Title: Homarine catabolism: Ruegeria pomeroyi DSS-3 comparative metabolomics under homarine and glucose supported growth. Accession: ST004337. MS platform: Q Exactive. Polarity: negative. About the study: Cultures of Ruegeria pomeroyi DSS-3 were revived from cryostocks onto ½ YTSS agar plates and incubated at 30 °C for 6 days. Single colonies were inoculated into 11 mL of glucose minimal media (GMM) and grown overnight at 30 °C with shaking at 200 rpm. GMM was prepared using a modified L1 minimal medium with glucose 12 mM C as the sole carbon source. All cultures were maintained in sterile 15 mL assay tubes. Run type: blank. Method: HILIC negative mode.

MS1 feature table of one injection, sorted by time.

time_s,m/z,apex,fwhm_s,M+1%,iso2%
1325,169.0510,4.9e4,7,-,-
1325,194.0564,4.6e4,9,-,-
1325,230.0678,4.5e4,14,-,-
1325,122.0712,4.3e4,81,-,-
1325,124.0392,3.2e4,12,-,-
1327,109.0031,3.4e4,14,-,-
1328,154.9464,1.1e5,60,-,-
1328,96.9836,4.8e4,62,-,-
1329,107.0369,4.6e4,9,-,-
1330,192.0770,4.8e4,13,-,-
1330,115.0056,3.7e4,19,-,-
1330,137.0709,3.5e4,12,-,-
1331,220.0835,4.0e4,26,-,-
1331,117.0909,4.0e4,29,-,-
1331,284.2677,3.8e4,18,-,-
1332,150.0299,1.4e5,103,-,-
1332,138.0298,1.3e5,63,-,-
1332,214.9331,4.3e4,51,-,-
1332,96.0190,4.1e4,19,-,-
1332,125.0709,3.6e4,15,-,-
1332,142.9620,3.4e4,9,-,-
1332,78.9577,3.3e4,13,-,-
1332,241.0839,3.2e4,5,-,-
1333,137.0539,6.3e4,12,-,-
1333,203.0568,6.2e4,37,-,-
1333,123.0381,5.7e4,24,-,-
1333,207.0882,5.4e4,27,-,-
1333,406.9022,5.2e4,7,-,-
1333,71.0125,4.7e4,18,-,-
1333,226.8028,4.6e4,11,-,-
1334,82.9597,5.4e4,19,-,-
1334,99.0551,4.2e4,4,-,-
1335,244.0837,4.5e4,7,-,-
1335,167.0453,3.8e4,7,-,-
1336,228.0696,4.8e4,43,-,-
1336,61.0355,4.7e4,9,-,-
1336,134.9596,4.6e4,9,-,-
1336,85.0030,4.6e4,11,-,-
1338,61.0042,3.8e4,9,-,-
1339,186.0777,2.3e5,36,-,-
1339,119.0603,8.5e4,35,-,-
1339,115.0289,6.1e4,6,-,-
1339,147.0553,4.9e4,24,-,-
1339,246.0995,4.6e4,10,-,-
1339,219.0883,4.5e4,27,-,-
1339,96.0442,4.5e4,8,-,-
1339,213.0878,4.4e4,9,-,-
1339,172.0508,4.3e4,10,-,-
1339,229.0840,4.2e4,13,-,-
1339,102.0184,3.6e4,17,-,-
1339,143.0352,3.6e4,28,-,-
1339,114.0184,1.8e5,94,-,-
1339,172.0620,1.3e5,16,-,-
1339,61.0166,1.1e5,17,-,-
1339,216.0886,1.1e5,9,-,-
1339,110.0235,9.6e4,28,-,-
1339,156.0558,7.0e4,24,-,-
1339,225.0890,6.7e4,27,-,-
1339,190.0616,6.2e4,11,-,-
1339,211.0731,5.8e4,14,-,-
1339,153.0660,5.0e4,9,-,-
1339,117.0446,4.9e4,42,-,-
1339,147.0190,4.7e4,25,-,-
1339,93.0445,4.3e4,18,-,-
1339,185.0461,4.2e4,10,-,-
1339,164.0650,4.2e4,24,-,-
1339,218.0678,3.8e4,18,-,-
1339,242.1044,3.8e4,6,-,-
1339,139.0614,3.3e4,19,-,-
1339,114.0548,3.2e4,9,-,-
1340,61.0083,7.6e4,17,-,-
1340,243.0996,6.1e4,22,-,-
1340,192.0771,5.0e4,22,-,-
1340,173.9565,4.3e4,10,-,-
1340,112.0504,4.3e4,7,-,-
1340,148.0619,3.6e4,10,-,-
1340,124.0141,3.4e4,12,-,-
1341,134.9807,3.7e4,8,-,-
1342,115.0752,1.8e5,77,-,-
1342,214.0813,1.1e5,29,-,-
1342,61.0259,5.2e4,81,-,-
1342,258.9213,3.7e4,6,-,-
1343,61.0167,1.3e5,6,-,-
1343,283.6373,4.8e4,47,-,-
1343,143.0451,4.4e4,8,-,-
1343,136.0142,3.6e4,13,-,-
1344,61.0088,5.6e4,19,-,-
1344,123.8874,3.5e4,9,-,-
1346,157.0111,4.6e4,57,-,-
1347,101.0595,1.5e5,142,-,-
1347,140.9645,1.4e5,153,-,-
1347,248.9731,4.6e4,27,-,-
1348,220.0836,6.0e4,9,-,-
1348,226.8035,4.1e4,25,-,-
1349,103.0388,4.5e4,37,-,-
1349,256.8903,4.2e4,12,-,-
1349,298.9134,3.7e4,8,-,-
1351,173.9566,4.5e4,31,-,-
1351,228.9316,3.3e4,6,-,-
1352,111.0188,2.1e5,68,-,-
1352,158.0462,6.8e4,8,-,-
1352,124.0140,4.0e4,7,-,-
1352,227.0571,3.8e4,15,-,-
1352,116.9584,3.4e4,38,-,-
1353,193.0723,1.1e5,9,-,-
1353,141.0295,8.3e4,10,-,-
1353,230.1042,7.1e4,14,-,-
1353,199.0732,6.8e4,8,-,-
1353,217.0726,6.5e4,37,-,-
1353,182.0562,6.1e4,26,-,-
1353,172.0507,5.3e4,9,-,-
1353,215.0933,5.2e4,9,-,-
1353,139.0138,5.2e4,19,-,-
1353,219.0882,5.1e4,10,-,-
1353,126.0185,5.0e4,6,-,-
1353,85.0030,5.0e4,11,-,-
1353,93.0445,4.9e4,27,-,-
1353,255.0998,4.9e4,20,-,-
1353,190.0615,4.6e4,9,-,-
1353,241.0840,4.5e4,10,-,-
1353,115.0025,4.5e4,23,-,-
1353,137.0710,4.3e4,6,-,-
1353,229.0840,4.2e4,9,-,-
1353,92.0129,4.0e4,9,-,-
1353,160.9090,3.9e4,16,-,-
1353,181.0724,3.7e4,5,-,-
1353,167.0453,3.5e4,9,-,-
1353,176.0650,3.4e4,13,-,-
1354,237.1242,4.0e4,28,-,-
1355,246.9297,7.2e4,117,-,-
1355,199.1698,4.6e4,63,-,-
1355,213.0878,3.7e4,8,-,-
1356,162.9591,8.2e4,130,-,-
1357,108.0443,3.7e4,15,-,-
1357,165.0183,3.5e4,23,-,-
1357,93.0275,3.5e4,8,-,-
1357,163.0503,3.2e4,12,-,-
1358,188.9387,4.5e4,22,-,-
1358,346.8774,3.9e4,7,-,-
1361,139.0614,3.4e4,4,-,-
1362,118.9409,4.0e4,17,-,-
1363,124.0391,4.4e4,8,-,-
1363,147.0190,4.3e4,6,-,-
1363,244.0838,4.2e4,14,-,-
1363,181.0724,3.9e4,13,-,-
1364,124.0504,3.3e5,8,-,-
1364,110.0428,1.3e5,12,-,-
1364,225.0890,4.7e4,18,-,-
1364,229.0840,4.0e4,9,-,-
1365,200.0937,6.8e4,10,-,-
1365,61.0143,6.6e4,42,-,-
1365,206.0677,5.2e4,6,-,-
1365,199.1697,4.6e4,4,-,-
1365,246.0995,4.5e4,5,-,-
1365,192.0771,4.4e4,13,-,-
1365,143.0704,3.6e4,10,-,-
1365,125.0709,3.4e4,17,-,-
1365,122.0429,3.3e4,8,-,-
1366,151.0697,6.1e4,11,-,-
1367,158.9078,4.5e4,15,-,-
1367,117.0909,4.1e4,19,-,-
1367,262.9074,4.1e4,24,-,-
1367,169.0609,3.3e4,8,-,-
1368,115.0025,3.3e4,8,-,-
1369,228.0695,5.2e4,13,-,-
1370,71.0125,5.1e4,22,-,-
1370,256.8903,4.4e4,18,-,-
1370,84.0207,3.4e4,6,-,-
1371,61.0167,1.1e5,5,-,-
1371,61.0363,6.1e4,8,-,-
1371,122.0712,4.9e4,8,-,-
1372,255.0998,5.4e4,11,-,-
1374,220.0836,4.7e4,20,-,-
1375,118.0078,5.5e4,67,-,-
1376,143.0353,5.3e4,9,-,-
1376,189.0411,5.2e4,19,-,-
1376,242.1044,4.0e4,8,-,-
1376,258.0996,3.5e4,7,-,-
1378,140.0454,1.9e5,33,-,-
1378,107.0369,5.9e4,4,-,-
1379,143.0704,3.4e4,6,-,-
1379,198.9547,3.2e4,6,-,-
1380,93.0275,3.7e4,7,-,-
1380,152.9825,3.7e4,6,-,-
1381,140.9645,1.7e5,42,-,-
1381,222.9296,4.3e4,28,-,-
1382,61.0163,8.9e4,9,-,-
1382,158.0715,5.7e4,18,-,-
1383,119.0432,5.6e4,9,-,-
1383,96.0317,4.4e4,9,-,-
1383,144.9744,4.4e4,6,-,-
1383,82.9597,3.8e4,12,-,-
1384,61.0263,5.8e4,11,-,-
1384,314.8809,3.7e4,9,-,-
1384,123.0664,3.4e4,13,-,-
1384,140.0343,3.2e4,9,-,-
1385,100.9844,1.9e5,239,-,-
1385,231.0884,5.4e4,6,-,-
1385,110.0367,4.5e4,13,-,-
1385,93.0444,4.4e4,15,-,-
